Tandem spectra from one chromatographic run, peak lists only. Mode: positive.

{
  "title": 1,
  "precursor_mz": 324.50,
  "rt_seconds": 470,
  "mz_array": [98.9827, 130.0641, 131.0730, 133.0835, 147.0703, 177.1157, 195.1238, 217.0988, 241.0915, 252.9880, 289.1121, 301.1364, 303.1355, 304.1255, 305.1527, 307.1741, 311.1316, 311.2008, 317.1052, 317.1247, 318.1138, 321.1371],
  "intensity_array": [353, 535, 368, 801, 426, 391, 472, 804, 363, 372, 526, 999, 562, 386, 359, 673, 464, 883, 629, 551, 365, 528]
}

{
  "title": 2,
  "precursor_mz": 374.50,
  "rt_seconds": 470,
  "mz_array": [73.0456, 89.0570, 133.0875, 147.0638, 149.0220, 267.0043, 268.0022, 268.9985, 281.0493, 287.1658, 341.0929, 341.2182, 351.9279, 355.0712, 356.0763, 357.0696, 363.1533, 365.1592, 367.1740, 371.1047, 371.2342, 372.2318],
  "intensity_array": [184, 207, 182, 300, 999, 472, 271, 176, 200, 215, 141, 149, 173, 748, 356, 232, 293, 265, 199, 645, 623, 221]
}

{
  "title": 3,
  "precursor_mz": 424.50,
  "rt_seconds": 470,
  "mz_array": [86.0601, 89.0594, 133.0856, 177.1115, 178.1164, 195.1198, 221.0829, 221.1345, 243.1520, 295.1017, 341.0165, 349.1779, 394.2478, 399.2228, 401.2614, 405.2615, 409.1863, 410.1228, 415.2568, 416.2609, 417.2656, 418.1984],
  "intensity_array": [119, 243, 349, 244, 47, 48, 96, 62, 45, 72, 79, 44, 48, 57, 71, 47, 112, 61, 999, 336, 55, 44]
}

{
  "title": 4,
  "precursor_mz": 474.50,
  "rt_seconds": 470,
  "mz_array": [89.0590, 131.0693, 133.0851, 134.0881, 175.0946, 177.1118, 178.1161, 221.1378, 265.1634, 309.1919, 341.0195, 371.2273, 415.2552, 445.2550, 453.2092, 454.2108, 455.2474, 459.2799, 460.2856, 461.2876],
  "intensity_array": [234, 41, 590, 59, 59, 370, 48, 124, 78, 63, 66, 75, 100, 117, 222, 55, 104, 999, 452, 149]
}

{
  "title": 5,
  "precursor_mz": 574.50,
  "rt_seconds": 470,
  "mz_array": [543.2983, 544.3165, 545.3322, 550.3022, 551.2078, 555.2435, 556.3458, 557.2554, 558.2782, 559.7763, 560.3259, 561.3242, 562.3347, 564.3452, 565.2816, 566.2872, 567.2418, 569.2803, 570.3625, 571.2798, 571.3610, 572.3461],
  "intensity_array": [490, 145, 133, 104, 155, 120, 116, 339, 272, 184, 999, 376, 149, 135, 519, 171, 115, 171, 134, 216, 113, 165]
}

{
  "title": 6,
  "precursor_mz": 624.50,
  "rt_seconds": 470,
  "mz_array": [120.0796, 284.0850, 302.0983, 403.1619, 431.1569, 445.2516, 446.2534, 544.2387, 562.2510, 574.2943, 575.2988, 603.7909, 604.2920, 604.7952, 605.2988, 610.1803, 610.3500, 614.7831, 615.2841, 615.7867, 616.2816, 622.7702],
  "intensity_array": [149, 133, 153, 196, 197, 477, 143, 184, 159, 541, 186, 918, 999, 535, 228, 133, 158, 690, 583, 225, 143, 499]
}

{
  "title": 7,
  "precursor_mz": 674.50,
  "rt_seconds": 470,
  "mz_array": [175.1208, 274.1024, 428.1398, 445.2522, 446.1501, 574.2924, 575.2059, 575.2999, 593.2148, 645.3332, 646.3365, 649.3745, 651.2799, 651.7817, 652.2971, 652.8118, 653.3130, 666.3853, 666.8141, 667.4014, 668.3990, 671.3450],
  "intensity_array": [99, 114, 128, 420, 201, 419, 113, 115, 102, 999, 376, 115, 270, 142, 108, 332, 250, 152, 144, 115, 135, 118]
}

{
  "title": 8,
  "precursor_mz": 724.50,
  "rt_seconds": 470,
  "mz_array": [175.1172, 187.0698, 242.0765, 260.0868, 361.1339, 389.1294, 445.2496, 446.1501, 446.2530, 543.1676, 561.1779, 574.2921, 575.2952, 632.3032, 632.8050, 645.3290, 646.3355, 647.3370, 686.8113, 690.2372, 708.2462, 709.2508],
  "intensity_array": [113, 177, 215, 109, 116, 358, 699, 145, 175, 157, 283, 711, 228, 215, 149, 995, 999, 154, 117, 183, 337, 115]
}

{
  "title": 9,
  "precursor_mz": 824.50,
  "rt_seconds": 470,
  "mz_array": [645.3339, 733.3350, 733.8339, 744.3316, 744.8307, 758.4219, 796.4942, 797.5056, 801.2602, 803.2990, 804.2878, 805.2983, 808.5051, 808.8391, 809.3412, 809.8362, 810.3356, 818.4876, 819.4834, 819.8248, 820.3350, 820.4868],
  "intensity_array": [244, 369, 216, 131, 136, 156, 282, 126, 135, 421, 289, 140, 318, 999, 950, 509, 180, 293, 186, 241, 174, 149]
}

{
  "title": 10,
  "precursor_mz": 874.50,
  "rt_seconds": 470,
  "mz_array": [733.3409, 744.3320, 744.8267, 752.3163, 752.8192, 763.7979, 838.5100, 851.4517, 852.5098, 854.5052, 855.5067, 857.7986, 858.2841, 859.9579, 860.4913, 861.2914, 861.4991, 863.5127, 864.4619, 865.4712, 868.5057, 874.4995],
  "intensity_array": [379, 480, 201, 467, 265, 193, 208, 270, 407, 320, 331, 204, 221, 376, 999, 199, 333, 221, 963, 372, 178, 223]
}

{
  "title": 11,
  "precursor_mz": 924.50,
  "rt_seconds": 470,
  "mz_array": [733.3420, 733.8406, 744.3267, 744.8266, 752.3168, 763.3139, 905.4910, 906.4971, 907.4814, 907.5527, 908.4978, 909.4572, 913.8511, 914.1922, 914.5234, 914.8580, 915.5200, 916.5454, 919.5117, 920.5450, 921.5050, 921.8696],
  "intensity_array": [150, 81, 76, 55, 82, 55, 999, 535, 230, 72, 65, 105, 78, 55, 84, 70, 58, 53, 67, 57, 79, 53]
}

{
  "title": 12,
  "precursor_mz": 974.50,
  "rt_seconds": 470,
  "mz_array": [733.3335, 733.8326, 734.3370, 734.8400, 744.3231, 744.8256, 745.3234, 752.3110, 752.8120, 753.3123, 950.5759, 951.4057, 952.4097, 953.5046, 953.8498, 954.1924, 961.5142, 965.5802, 967.5291, 967.8593, 971.5546, 972.5643],
  "intensity_array": [999, 918, 392, 126, 274, 225, 109, 245, 215, 106, 89, 408, 226, 89, 141, 96, 96, 80, 105, 90, 222, 133]
}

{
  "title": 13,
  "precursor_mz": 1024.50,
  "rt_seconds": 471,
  "mz_array": [1003.5367, 1005.5352, 1020.5117, 1021.5155, 1022.5179],
  "intensity_array": [69, 57, 999, 545, 182]
}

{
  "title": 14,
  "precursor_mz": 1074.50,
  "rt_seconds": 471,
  "mz_array": [733.3309, 733.8333, 752.3124, 771.2793, 812.2464, 1043.6062, 1054.6074, 1055.3873, 1055.6034, 1056.6155, 1057.5985, 1058.4646, 1059.4752, 1060.4730, 1060.6361, 1061.5244, 1061.6454, 1062.6573, 1063.6759, 1070.6165, 1071.6449, 1072.5807],
  "intensity_array": [175, 273, 160, 140, 166, 152, 138, 152, 215, 369, 230, 999, 553, 277, 611, 215, 283, 200, 133, 201, 160, 336]
}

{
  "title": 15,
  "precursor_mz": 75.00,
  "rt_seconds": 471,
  "mz_array": [53.0027, 55.0581, 59.0501, 60.0500, 60.0801, 61.0270, 69.0464, 70.0633],
  "intensity_array": [103, 43, 999, 59, 41, 83, 202, 96]
}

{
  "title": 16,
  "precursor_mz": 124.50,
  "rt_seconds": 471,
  "mz_array": [58.0341, 58.0647, 59.0488, 59.0699, 61.0293, 65.0380, 69.0690, 70.0636, 72.0810, 73.0636, 77.0362, 82.0639, 84.0438, 84.9531, 91.0534, 95.0453, 115.0542, 118.0858, 119.0895, 120.0737, 121.0285, 122.0621],
  "intensity_array": [68, 685, 424, 202, 85, 178, 76, 135, 96, 201, 127, 67, 124, 64, 112, 64, 132, 999, 222, 104, 154, 110]
}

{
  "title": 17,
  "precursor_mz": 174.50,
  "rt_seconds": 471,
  "mz_array": [55.0539, 70.0651, 77.0375, 91.0532, 93.0690, 107.0475, 115.0539, 117.0640, 119.0361, 125.0987, 135.0426, 135.0981, 142.1226, 149.0259, 149.1191, 151.1095, 156.0760, 162.1125, 163.0374, 163.1209, 170.0976, 171.1031],
  "intensity_array": [171, 235, 187, 159, 177, 202, 234, 161, 162, 237, 314, 192, 999, 336, 161, 169, 172, 467, 176, 161, 179, 187]
}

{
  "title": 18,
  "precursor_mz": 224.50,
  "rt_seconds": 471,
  "mz_array": [59.0549, 93.0679, 100.0752, 129.0696, 142.1210, 149.0229, 159.0661, 162.0607, 165.0541, 173.0940, 188.0705, 201.1596, 202.1633, 204.1101, 205.1561, 206.1606, 207.1688, 214.0890, 216.1596, 217.1074, 217.1613, 220.1840],
  "intensity_array": [92, 102, 134, 104, 529, 479, 211, 106, 201, 127, 151, 999, 185, 91, 554, 126, 106, 108, 155, 112, 91, 92]
}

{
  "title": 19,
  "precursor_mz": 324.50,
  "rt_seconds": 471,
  "mz_array": [89.0578, 121.0986, 133.0867, 149.0281, 197.9266, 199.1690, 249.1373, 262.1604, 271.1911, 283.1735, 291.1359, 301.1384, 303.1324, 304.2076, 305.1569, 305.2133, 307.1683, 311.1229, 311.2148, 313.2507, 316.2027, 317.1228],
  "intensity_array": [425, 323, 392, 326, 462, 412, 382, 352, 359, 368, 578, 697, 506, 999, 444, 465, 341, 409, 385, 323, 325, 736]
}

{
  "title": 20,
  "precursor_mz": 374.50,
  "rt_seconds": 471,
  "mz_array": [73.0470, 89.0621, 120.0818, 129.0565, 133.0856, 149.0243, 195.1122, 256.1862, 267.0027, 268.9988, 281.0518, 345.1855, 347.1287, 355.0724, 356.0728, 357.0712, 360.1609, 363.1448, 365.1600, 371.1061, 371.2303, 372.1075],
  "intensity_array": [214, 150, 205, 130, 243, 577, 148, 164, 497, 188, 167, 134, 168, 999, 330, 160, 211, 161, 322, 510, 430, 285]
}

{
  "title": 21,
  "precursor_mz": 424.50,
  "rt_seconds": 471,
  "mz_array": [89.0601, 131.0697, 133.0866, 177.1140, 221.0870, 221.1354, 255.1696, 295.1038, 371.2324, 399.2076, 405.2549, 405.7496, 409.1821, 411.2126, 415.2579, 416.2605, 417.2625, 418.2166, 419.2527, 419.7604, 420.2626, 421.1851],
  "intensity_array": [160, 58, 231, 169, 59, 72, 48, 50, 52, 60, 52, 56, 109, 75, 999, 353, 84, 68, 72, 104, 55, 76]
}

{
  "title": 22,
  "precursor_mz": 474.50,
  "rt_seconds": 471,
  "mz_array": [89.0594, 133.0854, 134.0889, 175.0982, 177.1120, 221.1378, 265.1647, 309.1909, 341.0170, 371.2287, 415.2540, 429.0905, 445.1225, 445.2527, 453.2111, 455.2459, 459.2804, 460.2848, 461.2881],
  "intensity_array": [217, 553, 50, 55, 307, 101, 79, 54, 46, 68, 78, 43, 41, 101, 173, 119, 999, 477, 118]
}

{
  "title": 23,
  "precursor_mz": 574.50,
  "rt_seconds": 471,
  "mz_array": [133.0852, 543.3032, 544.3094, 551.2128, 552.3206, 555.2839, 557.2593, 558.2658, 559.7881, 560.3307, 561.3236, 562.3456, 564.3497, 565.2883, 566.2988, 567.2598, 569.2701, 569.7740, 570.3552, 571.2831, 571.3561, 572.3492],
  "intensity_array": [87, 413, 140, 125, 83, 87, 160, 102, 116, 999, 307, 112, 127, 314, 148, 108, 90, 90, 133, 122, 84, 109]
}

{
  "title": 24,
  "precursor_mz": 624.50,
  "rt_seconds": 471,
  "mz_array": [120.0806, 284.0896, 302.0999, 403.1595, 431.1572, 445.2532, 446.2549, 544.2385, 562.2520, 574.2971, 575.2988, 603.7932, 604.2951, 604.7958, 605.3077, 610.1851, 610.3517, 614.7861, 615.2864, 615.7886, 616.2919, 622.7708],
  "intensity_array": [155, 120, 125, 151, 145, 385, 126, 147, 144, 487, 172, 999, 850, 449, 172, 92, 87, 589, 583, 164, 89, 369]
}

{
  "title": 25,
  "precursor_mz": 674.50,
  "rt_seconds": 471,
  "mz_array": [428.1384, 445.2518, 446.1529, 446.2595, 574.2946, 575.3012, 593.2187, 642.4009, 645.3315, 646.3292, 649.3777, 649.8914, 650.3911, 651.2803, 651.7833, 652.2824, 652.8175, 653.3162, 654.3234, 663.3786, 666.3862, 668.3819],
  "intensity_array": [142, 395, 171, 103, 410, 129, 112, 121, 999, 349, 175, 100, 180, 244, 178, 125, 383, 255, 164, 120, 174, 129]
}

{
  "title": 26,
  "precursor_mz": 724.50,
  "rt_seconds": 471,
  "mz_array": [175.1177, 187.0700, 242.0767, 359.1204, 361.1352, 389.1304, 445.2502, 446.1513, 446.2529, 543.1688, 561.1793, 574.2929, 575.2967, 632.3033, 632.8052, 645.3298, 646.3347, 647.3383, 686.8087, 690.2356, 708.2456, 709.2515],
  "intensity_array": [114, 170, 214, 109, 116, 340, 651, 222, 196, 178, 243, 655, 229, 178, 145, 999, 487, 149, 151, 182, 325, 112]
}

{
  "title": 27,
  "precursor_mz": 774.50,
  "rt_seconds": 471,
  "mz_array": [752.3106, 752.8114, 753.3152, 753.8170, 754.3218, 755.3184, 755.8205, 763.3039, 763.8070, 764.3055, 768.8538, 769.3547, 769.8574, 771.2905, 771.7931, 772.2921],
  "intensity_array": [418, 999, 609, 340, 50, 94, 62, 136, 161, 73, 126, 120, 54, 87, 73, 41]
}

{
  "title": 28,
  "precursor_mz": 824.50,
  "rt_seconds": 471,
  "mz_array": [445.2541, 574.2991, 645.3361, 646.3384, 758.4180, 759.8467, 760.3483, 770.8370, 803.3027, 804.2820, 808.4955, 808.8375, 809.3367, 809.8399, 810.3382, 810.8391, 818.4738, 819.8305, 820.3290, 820.8282, 821.3270],
  "intensity_array": [76, 68, 118, 54, 84, 83, 65, 52, 61, 43, 47, 703, 999, 320, 136, 43, 54, 180, 157, 77, 43]
}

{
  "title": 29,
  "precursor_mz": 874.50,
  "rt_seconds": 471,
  "mz_array": [733.3322, 733.8430, 744.3198, 752.3083, 838.4951, 850.4877, 850.8013, 852.4980, 854.5052, 855.5139, 857.7916, 858.2830, 858.4777, 860.4881, 860.9968, 861.4871, 862.4978, 864.4624, 865.4788, 866.4559, 868.5009, 874.4944],
  "intensity_array": [503, 243, 343, 371, 298, 311, 299, 356, 362, 240, 435, 268, 268, 825, 252, 375, 347, 999, 465, 247, 341, 344]
}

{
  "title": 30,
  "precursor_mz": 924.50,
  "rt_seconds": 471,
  "mz_array": [733.3332, 733.8392, 734.3336, 744.3282, 752.3223, 901.5052, 903.5269, 905.4890, 906.4837, 907.4771, 907.5666, 908.4800, 909.5010, 910.5049, 913.8498, 914.1875, 914.5247, 916.0463, 919.5577, 920.5200, 921.5260, 922.5272],
  "intensity_array": [77, 71, 66, 73, 63, 73, 90, 999, 540, 136, 103, 164, 124, 75, 105, 135, 128, 56, 63, 149, 126, 70]
}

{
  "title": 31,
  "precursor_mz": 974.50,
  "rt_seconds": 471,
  "mz_array": [733.3350, 733.8340, 734.3318, 734.8350, 744.3270, 744.8270, 752.3107, 752.8129, 949.5793, 950.5678, 951.4077, 952.4102, 953.4048, 953.8556, 954.1875, 954.5192, 959.5408, 961.5206, 967.1985, 967.8665, 971.5515, 972.5476],
  "intensity_array": [999, 842, 389, 141, 328, 285, 321, 217, 137, 131, 809, 439, 132, 183, 166, 145, 244, 220, 186, 129, 377, 229]
}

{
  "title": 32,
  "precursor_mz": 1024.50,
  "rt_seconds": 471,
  "mz_array": [733.3396, 744.3260, 744.8329, 752.3108, 808.8398, 809.3400, 809.8448, 1003.5209, 1005.5447, 1020.5220, 1021.5230, 1022.5242],
  "intensity_array": [47, 41, 43, 62, 135, 110, 45, 56, 59, 999, 581, 197]
}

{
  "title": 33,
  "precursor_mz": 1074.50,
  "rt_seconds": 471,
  "mz_array": [733.3405, 752.8090, 782.2750, 804.2650, 808.8392, 809.3384, 828.3180, 1053.1635, 1054.6030, 1055.6271, 1056.6233, 1057.6283, 1058.4746, 1059.4791, 1060.4736, 1060.6611, 1061.6617, 1062.6300, 1064.6152, 1070.6124, 1071.6307, 1072.5996],
  "intensity_array": [208, 205, 170, 162, 264, 279, 164, 185, 277, 167, 214, 335, 999, 549, 330, 627, 366, 227, 173, 315, 263, 473]
}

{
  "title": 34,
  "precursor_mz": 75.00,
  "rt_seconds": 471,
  "mz_array": [53.0006, 53.0370, 58.8811, 59.0481, 60.0474, 61.0351, 69.0424, 70.0618, 72.0797],
  "intensity_array": [107, 143, 71, 999, 57, 163, 131, 76, 110]
}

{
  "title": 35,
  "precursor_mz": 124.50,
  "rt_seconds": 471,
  "mz_array": [55.0547, 58.0656, 59.0495, 59.0730, 65.0387, 70.0655, 71.0682, 72.0799, 73.0660, 77.0388, 79.0539, 81.0704, 91.0536, 93.0389, 93.0587, 109.0090, 109.1026, 114.0916, 115.0616, 118.0873, 119.0909, 121.0345],
  "intensity_array": [79, 796, 295, 216, 110, 184, 69, 181, 176, 84, 97, 77, 85, 96, 76, 121, 64, 80, 77, 999, 97, 106]
}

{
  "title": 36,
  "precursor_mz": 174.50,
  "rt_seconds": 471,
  "mz_array": [59.0510, 73.0642, 83.0862, 91.0554, 103.0415, 107.0854, 118.0694, 133.0634, 135.0450, 136.0782, 142.1220, 149.0223, 150.0265, 153.1269, 157.0845, 160.0974, 162.1114, 163.0385, 163.1167, 170.0918, 171.0989, 171.1472],
  "intensity_array": [217, 237, 229, 258, 312, 273, 266, 276, 619, 220, 999, 739, 261, 356, 260, 333, 649, 329, 375, 335, 253, 295]
}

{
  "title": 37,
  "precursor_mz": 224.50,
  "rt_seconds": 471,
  "mz_array": [55.0529, 93.0674, 100.0742, 129.0671, 142.1206, 145.0984, 146.0604, 149.0223, 159.0638, 165.0563, 173.0880, 183.1464, 195.1174, 201.1582, 202.1573, 205.1574, 215.1454, 216.1585, 217.1588, 219.1726, 220.1810, 222.1121],
  "intensity_array": [142, 173, 202, 145, 769, 154, 141, 613, 261, 157, 167, 140, 140, 999, 141, 509, 139, 242, 171, 142, 165, 166]
}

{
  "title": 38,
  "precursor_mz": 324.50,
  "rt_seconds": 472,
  "mz_array": [98.9827, 133.0859, 150.0892, 151.0986, 197.9281, 199.1705, 217.1052, 241.1050, 271.1167, 283.1777, 289.1250, 290.1329, 291.0853, 301.1346, 302.1391, 303.1370, 304.2050, 305.1534, 311.1948, 318.1155, 319.1158, 321.1312],
  "intensity_array": [496, 926, 491, 469, 768, 611, 471, 494, 471, 704, 544, 683, 543, 999, 500, 697, 475, 754, 619, 511, 543, 976]
}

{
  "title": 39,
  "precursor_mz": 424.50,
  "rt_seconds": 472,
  "mz_array": [89.0594, 133.0859, 177.1123, 207.0347, 221.0848, 221.1396, 239.1362, 295.1051, 327.2043, 341.0251, 371.2231, 402.2349, 403.1630, 404.7556, 405.1583, 407.1985, 409.1849, 411.2248, 415.2543, 416.2534, 419.7550, 421.1622],
  "intensity_array": [190, 261, 161, 71, 67, 57, 61, 67, 53, 52, 71, 57, 57, 66, 71, 117, 172, 66, 999, 274, 114, 53]
}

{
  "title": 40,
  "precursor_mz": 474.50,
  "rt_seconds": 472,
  "mz_array": [89.0593, 133.0855, 134.0895, 175.0990, 177.1125, 178.1144, 221.1396, 265.1669, 309.1923, 341.0182, 371.2244, 415.2562, 445.2544, 453.2100, 454.2152, 455.2496, 459.2807, 460.2856, 461.2859],
  "intensity_array": [238, 489, 51, 43, 296, 53, 107, 78, 58, 48, 78, 91, 92, 162, 43, 104, 999, 434, 104]
}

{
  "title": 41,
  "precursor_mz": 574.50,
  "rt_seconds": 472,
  "mz_array": [133.0867, 543.3079, 544.3073, 550.3190, 551.2188, 552.2206, 557.2616, 558.2708, 559.7889, 560.3290, 561.3310, 562.3316, 563.3401, 564.3518, 565.2852, 566.2926, 568.2999, 569.3068, 570.3508, 571.2853, 571.3622, 572.3528],
  "intensity_array": [104, 572, 144, 107, 104, 92, 164, 134, 92, 999, 394, 108, 86, 89, 496, 162, 79, 93, 142, 134, 75, 125]
}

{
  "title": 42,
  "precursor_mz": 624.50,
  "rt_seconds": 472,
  "mz_array": [120.0794, 284.0849, 302.0985, 403.1613, 431.1561, 445.2509, 544.2357, 562.2498, 574.2960, 575.2986, 603.7918, 604.2926, 604.7952, 605.2952, 605.8064, 610.3432, 614.7829, 615.2834, 615.7832, 616.2868, 620.3532, 622.7690],
  "intensity_array": [122, 124, 115, 131, 193, 412, 207, 131, 509, 201, 999, 951, 444, 232, 126, 140, 563, 559, 207, 160, 106, 459]
}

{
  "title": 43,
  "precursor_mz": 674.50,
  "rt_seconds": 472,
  "mz_array": [428.1424, 445.2488, 446.1518, 574.2958, 575.2087, 593.2185, 641.8969, 642.3963, 645.3322, 646.3240, 649.8915, 650.3852, 651.2832, 651.7837, 652.8146, 653.3173, 654.3117, 663.3795, 666.3957, 666.8268, 667.4125, 668.3881],
  "intensity_array": [152, 488, 216, 505, 179, 156, 177, 222, 999, 339, 183, 265, 386, 195, 383, 311, 224, 178, 195, 156, 183, 205]
}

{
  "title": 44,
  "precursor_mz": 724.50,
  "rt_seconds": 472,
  "mz_array": [175.1183, 187.0702, 242.0763, 361.1339, 389.1294, 445.2507, 446.1525, 446.2574, 543.1681, 561.1782, 574.2937, 575.2982, 632.3041, 632.8048, 645.3293, 646.3348, 647.3360, 686.8146, 687.3128, 690.2389, 708.2489, 709.2498],
  "intensity_array": [109, 179, 219, 120, 325, 684, 151, 161, 169, 262, 648, 224, 148, 153, 999, 530, 159, 125, 117, 191, 315, 131]
}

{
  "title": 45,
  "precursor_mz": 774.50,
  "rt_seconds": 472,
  "mz_array": [645.3333, 752.3102, 752.8120, 753.3145, 753.8146, 754.3174, 755.3149, 755.8187, 756.3151, 758.4185, 763.3030, 763.8057, 764.3058, 764.8044, 765.3212, 766.3104, 768.8510, 769.3528, 769.8546, 771.2904, 771.7915, 772.2948],
  "intensity_array": [51, 759, 999, 786, 396, 78, 145, 97, 54, 43, 224, 215, 131, 58, 44, 44, 213, 168, 90, 116, 112, 64]
}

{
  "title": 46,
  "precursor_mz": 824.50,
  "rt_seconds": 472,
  "mz_array": [445.2525, 574.2975, 645.3328, 646.3368, 758.4187, 759.8485, 760.3483, 760.8507, 761.2778, 770.8391, 771.3417, 808.8345, 809.3365, 809.8367, 810.3383, 819.8262, 820.3281, 820.8304, 821.3312],
  "intensity_array": [75, 80, 133, 46, 79, 97, 85, 41, 47, 60, 48, 606, 552, 999, 144, 238, 185, 96, 42]
}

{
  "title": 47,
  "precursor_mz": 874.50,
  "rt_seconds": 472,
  "mz_array": [744.3147, 752.3034, 752.8091, 850.7916, 852.7983, 854.9733, 855.5011, 857.7785, 858.2704, 858.7896, 860.4848, 860.7918, 861.4943, 862.4804, 864.4653, 865.4655, 865.7682, 866.2646, 866.4849, 868.7715, 869.2648, 874.5045],
  "intensity_array": [223, 229, 225, 372, 221, 234, 217, 774, 774, 383, 564, 227, 296, 498, 999, 352, 315, 259, 232, 292, 214, 303]
}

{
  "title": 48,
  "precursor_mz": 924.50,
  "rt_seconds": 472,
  "mz_array": [733.3274, 808.8307, 901.7463, 903.4526, 903.5101, 905.4875, 906.4862, 906.7341, 907.4919, 908.5167, 910.4719, 913.8474, 914.1902, 914.5190, 914.8535, 915.4986, 916.5387, 919.5619, 920.5472, 921.5164, 921.8457, 922.4979],
  "intensity_array": [103, 140, 63, 60, 69, 999, 599, 71, 241, 201, 73, 71, 155, 109, 76, 61, 84, 124, 88, 103, 76, 76]
}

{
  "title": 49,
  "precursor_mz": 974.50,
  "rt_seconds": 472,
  "mz_array": [733.3323, 733.8374, 734.3325, 744.3224, 744.8193, 752.3114, 752.8101, 949.5753, 950.5821, 951.4017, 952.4036, 953.8430, 954.1784, 959.5484, 960.5405, 961.5308, 965.5826, 967.1974, 967.5311, 967.8570, 971.5593, 972.5605],
  "intensity_array": [938, 872, 365, 434, 255, 383, 191, 233, 232, 999, 649, 296, 357, 299, 249, 279, 201, 234, 276, 210, 601, 345]
}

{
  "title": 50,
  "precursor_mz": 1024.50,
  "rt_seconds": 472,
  "mz_array": [733.3417, 733.8357, 808.8375, 809.3414, 809.8380, 1003.5597, 1004.5550, 1005.5456, 1020.5146, 1021.5207, 1022.5229],
  "intensity_array": [44, 40, 126, 104, 52, 65, 48, 82, 999, 534, 216]
}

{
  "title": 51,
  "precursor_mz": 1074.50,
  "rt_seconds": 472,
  "mz_array": [744.3244, 752.3159, 771.2981, 808.8375, 809.3346, 809.8420, 820.3256, 827.8105, 828.3132, 1054.6111, 1055.5875, 1056.6169, 1057.6082, 1058.4717, 1058.6320, 1059.4602, 1060.4856, 1060.6429, 1061.6532, 1070.6306, 1071.6255, 1072.6180],
  "intensity_array": [227, 255, 237, 924, 928, 383, 412, 322, 235, 325, 239, 530, 382, 999, 256, 584, 259, 444, 555, 659, 254, 484]
}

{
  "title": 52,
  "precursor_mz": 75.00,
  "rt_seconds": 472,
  "mz_array": [53.0019, 59.0117, 59.0496, 60.0498, 60.0801, 61.0338, 65.0373, 69.0470],
  "intensity_array": [97, 61, 999, 156, 72, 157, 62, 107]
}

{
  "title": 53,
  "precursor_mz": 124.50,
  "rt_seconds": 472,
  "mz_array": [55.0538, 58.0654, 59.0499, 59.0731, 65.0383, 67.0524, 69.0368, 71.0536, 72.0818, 73.0656, 77.0371, 79.0532, 81.0682, 84.0470, 84.0824, 91.0542, 93.0454, 108.0807, 118.0870, 121.0279, 121.0602, 122.1006],
  "intensity_array": [106, 597, 232, 195, 116, 59, 67, 92, 61, 134, 99, 122, 118, 109, 57, 80, 69, 58, 999, 185, 68, 62]
}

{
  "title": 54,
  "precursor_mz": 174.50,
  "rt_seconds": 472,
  "mz_array": [55.0529, 59.0466, 69.0691, 73.0635, 77.0377, 84.9577, 91.0524, 103.0393, 105.0313, 105.0662, 107.0472, 135.0421, 142.1197, 143.1044, 149.0236, 153.0677, 157.0936, 158.0922, 161.0954, 162.1115, 163.0369, 171.1486],
  "intensity_array": [255, 293, 235, 312, 236, 302, 293, 240, 270, 236, 279, 461, 897, 290, 999, 252, 337, 248, 243, 662, 450, 343]
}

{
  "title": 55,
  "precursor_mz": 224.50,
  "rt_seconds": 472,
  "mz_array": [57.0694, 93.0702, 100.0763, 121.0666, 134.0625, 142.1227, 143.1259, 149.0232, 159.0650, 165.0595, 173.0865, 177.1304, 188.0742, 201.1607, 202.1630, 205.1605, 210.1114, 214.0949, 216.1611, 217.1058, 219.1772, 220.1841],
  "intensity_array": [123, 122, 163, 137, 167, 542, 127, 719, 310, 139, 130, 135, 125, 999, 162, 829, 140, 127, 219, 191, 224, 275]
}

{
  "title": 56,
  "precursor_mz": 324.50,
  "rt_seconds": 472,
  "mz_array": [98.9834, 130.0640, 133.0862, 177.1086, 195.1152, 199.1689, 217.0983, 249.1535, 256.1223, 289.1201, 297.1534, 301.1392, 303.1375, 304.2072, 305.1521, 311.1303, 311.2075, 315.1375, 316.2277, 317.1169, 319.1288, 321.1305],
  "intensity_array": [418, 369, 635, 478, 401, 337, 425, 395, 342, 813, 659, 705, 396, 793, 355, 634, 800, 999, 507, 767, 382, 554]
}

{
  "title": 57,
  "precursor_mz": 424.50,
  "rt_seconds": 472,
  "mz_array": [86.0588, 89.0578, 131.0679, 133.0844, 149.0229, 177.1123, 195.1245, 207.0286, 221.0825, 221.1365, 295.1053, 327.2082, 341.0298, 395.2442, 409.1841, 411.0978, 415.2545, 416.2560, 417.2585, 418.2699, 419.7592, 421.1938],
  "intensity_array": [77, 190, 66, 310, 72, 160, 75, 67, 80, 73, 67, 85, 72, 69, 68, 65, 999, 198, 68, 90, 65, 74]
}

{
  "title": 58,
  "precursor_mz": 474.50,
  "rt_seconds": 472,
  "mz_array": [89.0592, 133.0852, 134.0885, 177.1122, 178.1159, 221.1372, 265.1662, 309.1904, 341.0180, 353.2169, 371.2276, 415.2559, 445.1198, 445.2521, 453.2101, 454.2142, 455.2466, 459.2805, 460.2861, 461.2867],
  "intensity_array": [234, 573, 59, 340, 44, 111, 70, 55, 50, 45, 75, 106, 44, 107, 188, 48, 112, 999, 479, 125]
}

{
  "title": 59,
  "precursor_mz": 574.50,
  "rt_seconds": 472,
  "mz_array": [133.0854, 543.3016, 544.3047, 545.3182, 551.2122, 553.3253, 554.2134, 557.2578, 558.2544, 559.7831, 560.3268, 561.3286, 562.3246, 564.8533, 565.2830, 566.2885, 567.2664, 569.2990, 570.3606, 571.2697, 571.3574, 572.3461],
  "intensity_array": [83, 519, 183, 53, 61, 59, 63, 93, 61, 60, 999, 344, 124, 50, 440, 91, 85, 54, 82, 54, 61, 68]
}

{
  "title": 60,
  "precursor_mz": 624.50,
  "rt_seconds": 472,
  "mz_array": [120.0800, 284.0880, 302.0983, 403.1577, 431.1577, 445.2526, 446.2555, 544.2405, 562.2480, 574.2964, 575.3016, 603.7919, 604.2940, 604.7973, 605.3116, 610.1843, 610.3434, 614.7841, 615.2841, 615.7830, 616.2902, 622.7704],
  "intensity_array": [138, 138, 130, 142, 155, 438, 129, 162, 131, 495, 139, 999, 751, 497, 209, 97, 223, 656, 515, 146, 145, 436]
}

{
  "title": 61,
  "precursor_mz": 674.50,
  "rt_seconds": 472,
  "mz_array": [445.2522, 446.1473, 574.2999, 575.3061, 593.2223, 641.8958, 642.3970, 645.3335, 646.3311, 649.3787, 650.3862, 651.2805, 651.7862, 652.3000, 652.8144, 653.3125, 654.3055, 657.3058, 666.3920, 667.3795, 669.3739, 671.3329],
  "intensity_array": [356, 172, 358, 122, 136, 173, 152, 999, 411, 139, 141, 303, 130, 119, 310, 206, 150, 117, 200, 118, 117, 117]
}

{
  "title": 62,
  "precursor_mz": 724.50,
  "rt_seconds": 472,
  "mz_array": [175.1170, 187.0695, 242.0770, 260.0854, 361.1328, 389.1302, 445.2500, 446.1494, 446.2536, 543.1619, 561.1766, 574.2926, 575.2944, 632.3011, 632.8022, 645.3284, 646.3333, 647.3353, 686.8103, 690.2390, 708.2465, 709.2477],
  "intensity_array": [93, 143, 182, 88, 98, 257, 603, 161, 137, 141, 224, 638, 185, 176, 115, 999, 447, 142, 120, 166, 262, 93]
}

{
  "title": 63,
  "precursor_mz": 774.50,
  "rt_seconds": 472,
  "mz_array": [645.3320, 752.3111, 752.8120, 753.3139, 753.8156, 754.3192, 755.3151, 755.8171, 756.3134, 758.4219, 763.3048, 763.8037, 764.3066, 765.3284, 768.8551, 769.3556, 769.8557, 771.2910, 771.7948, 772.2916],
  "intensity_array": [56, 725, 999, 802, 261, 59, 111, 89, 41, 47, 187, 156, 78, 43, 196, 161, 77, 107, 75, 54]
}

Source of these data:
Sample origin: Homo sapiens
MS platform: TripleTOF 5600+
Sample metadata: material: serum; method: SWATH positive mode; clinical group: NASH with hepatocellular carcinoma
Title: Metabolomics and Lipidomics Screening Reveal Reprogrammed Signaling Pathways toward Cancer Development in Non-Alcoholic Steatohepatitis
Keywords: NASH, HCC, Cancer, Metabolomics
MassIVE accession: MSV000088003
